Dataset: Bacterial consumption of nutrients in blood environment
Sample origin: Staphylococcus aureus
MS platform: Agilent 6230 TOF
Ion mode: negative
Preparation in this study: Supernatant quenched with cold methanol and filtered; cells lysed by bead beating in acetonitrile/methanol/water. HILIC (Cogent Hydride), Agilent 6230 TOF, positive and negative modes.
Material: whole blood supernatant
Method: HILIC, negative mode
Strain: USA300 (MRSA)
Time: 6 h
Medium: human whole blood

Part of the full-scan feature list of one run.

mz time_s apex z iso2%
591.970 159 2.2e4 - -
493.994 159 1.9e4 - -
251.017 159 1.7e4 - -
619.006 159 1.2e4 - -
814.963 159 1.1e4 - -
422.164 159 1.1e4 - -
464.212 159 9.1e3 - -
836.943 159 7.6e3 - -
216.032 159 6.5e3 - -
492.228 159 6.0e3 - -
564.933 160 3.1e4 - -
466.126 160 1.3e4 - -
711.926 160 1.0e4 - -
613.950 160 9.9e3 - -
242.048 160 8.6e3 - -
809.908 160 7.7e3 - -
321.044 160 7.2e3 - -
586.914 161 1.2e4 - -
488.939 161 9.8e3 - -
1037.988 161 9.6e3 - -
390.955 161 7.5e3 - -
498.109 161 6.6e3 - -
243.965 162 2.3e4 - -
684.892 162 1.4e4 - -
639.302 162 1.4e4 - -
782.872 162 8.9e3 - -
363.928 162 6.2e3 - -
574.252 163 2.1e4 1 -
476.274 163 2.1e4 - -
559.877 163 1.5e4 - -
502.151 163 1.4e4 - -
464.311 163 9.6e3 - -
493.201 163 8.7e3 - -
577.281 163 7.7e3 - -
516.194 163 6.5e3 - -
418.069 163 6.2e3 - -
178.841 164 1.8e4 - -
461.900 164 1.2e4 - -
635.875 164 1.1e4 - -
755.834 164 8.1e3 - -
294.920 164 7.7e3 - -
679.838 164 7.2e3 - -
343.024 164 6.8e3 - -
562.285 165 1.1e4 - -
581.859 165 6.2e3 - -
785.516 166 2.4e4 1 -
473.115 166 1.9e4 - -
772.504 166 1.7e4 - -
176.841 166 1.4e4 - -
551.252 166 8.5e3 - -
431.208 166 8.4e3 - -
542.157 166 8.1e3 - -
486.153 166 6.0e3 - -
237.980 167 2.4e4 - -
254.914 167 1.5e4 - -
519.199 167 1.4e4 - -
469.149 167 1.0e4 - -
417.199 167 6.7e3 - -
237.057 167 6.1e3 - -
630.816 168 2.1e4 - -
499.170 168 1.8e4 - -
521.209 168 1.2e4 - -
497.190 168 8.9e3 1 -
548.815 168 8.5e3 - -
474.125 168 7.8e3 - -
560.266 168 7.5e3 - -
428.858 168 6.6e3 - -
256.915 168 6.4e3 - -
314.904 169 3.5e4 - -
133.940 169 2.3e4 - -
597.159 169 2.1e4 1 -
390.873 169 1.8e4 - -
652.798 169 1.8e4 - -
336.886 169 1.6e4 - -
502.160 169 1.4e4 - -
341.197 169 1.3e4 - -
483.170 169 1.3e4 - -
171.059 169 1.1e4 - -
750.776 169 1.1e4 - -
535.234 169 1.0e4 - -
274.900 169 9.8e3 - -
141.922 169 8.5e3 - -
353.201 169 8.0e3 - -
668.773 169 7.2e3 - -
641.295 169 7.2e3 - -
445.220 169 6.9e3 - -
728.794 169 6.3e3 - -
510.858 170 1.6e4 - -
485.144 170 1.4e4 - -
171.008 170 1.2e4 - -
455.118 170 1.0e4 - -
245.039 170 6.8e3 - -
126.979 170 6.1e3 - -
63.992 171 3.2e4 - -
130.951 171 1.8e4 - -
439.088 171 1.7e4 - -
534.257 171 1.5e4 - -
622.242 171 1.5e4 - -
467.148 171 7.2e3 - -
525.255 171 6.4e3 - -
532.839 172 2.7e4 - -
524.265 172 1.6e4 - -
436.281 172 1.5e4 - -
208.951 172 1.2e4 - -
839.163 172 1.2e4 - -
503.158 172 1.0e4 - -
272.921 172 9.7e3 - -
302.018 172 8.3e3 - -
741.188 172 7.6e3 - -
283.134 172 6.8e3 - -
719.209 172 6.7e3 - -
112.039 172 6.4e3 - -
570.798 172 6.4e3 - -
167.003 172 6.0e3 - -
959.109 172 6.0e3 - -
138.884 173 6.8e3 - -
270.933 173 6.5e3 - -
512.124 173 6.3e3 - -
110.979 174 1.2e4 - -
683.328 174 1.0e4 - -
235.990 174 8.3e3 - -
643.219 174 7.2e3 - -
175.028 174 7.1e3 - -
237.974 175 2.5e4 - -
655.301 175 1.6e4 - -
669.315 175 1.5e4 1 -
373.059 175 9.0e3 - -
667.302 176 3.4e4 1 -
578.285 176 3.2e4 1 -
681.316 176 2.5e4 1 -
598.253 176 2.4e4 1 -
500.276 176 2.2e4 1 20
551.082 176 2.0e4 - -
418.116 176 2.0e4 - -
653.288 176 2.0e4 1 -
379.096 176 1.5e4 - -
312.058 176 1.2e4 - -
477.231 176 1.1e4 - -
587.248 176 1.1e4 1 -
579.284 176 1.0e4 - -
695.330 176 8.6e3 1 -
573.059 176 8.6e3 - -
540.266 176 8.2e3 - -
654.289 176 7.9e3 - -
671.039 176 7.9e3 - -
252.058 176 7.9e3 - -
526.264 176 7.5e3 - -
314.167 176 7.4e3 - -
517.202 176 7.1e3 - -
639.281 176 6.2e3 - -
554.275 176 6.0e3 - -
387.108 176 6.0e3 - -
480.307 177 3.4e4 1 -
401.127 177 1.8e4 - -
250.059 177 1.6e4 - -
469.138 177 1.4e4 - -
553.266 177 9.9e3 - -
600.271 177 9.7e3 - -
601.263 177 9.0e3 - -
454.111 177 8.0e3 - -
511.068 177 6.9e3 - -
529.113 177 6.9e3 - -
293.175 177 6.5e3 - -
451.122 178 9.4e3 - -
539.249 178 8.7e3 - -
251.067 178 8.2e3 - -
567.282 178 7.4e3 - -
696.231 178 6.5e3 - -
434.863 179 2.0e4 - -
154.964 179 1.7e4 - -
195.042 179 1.4e4 - -
302.013 179 1.1e4 - -
111.002 179 9.9e3 - -
245.043 179 8.6e3 - -
126.984 179 7.1e3 - -
797.452 179 6.9e3 - -
275.062 179 6.0e3 - -
576.268 180 2.9e4 1 -
209.027 180 2.5e4 - -
135.025 180 2.3e4 - -
204.979 180 8.6e3 - -
493.219 180 8.0e3 - -
554.821 181 1.5e4 - -
173.008 181 1.3e4 - -
491.232 182 2.3e4 1 -
505.245 182 2.0e4 1 -
171.006 182 1.4e4 - -
1026.671 182 1.4e4 1 -
997.639 182 9.9e3 1 -
530.225 182 9.4e3 - -
885.546 182 9.3e3 - -
267.026 182 9.1e3 - -
847.694 182 8.9e3 1 -
445.127 182 8.2e3 - -
180.033 182 6.8e3 - -
588.111 182 6.3e3 - -
536.240 182 6.2e3 - -
477.254 183 1.4e4 - -
861.709 183 1.0e4 - -
270.928 183 7.6e3 - -
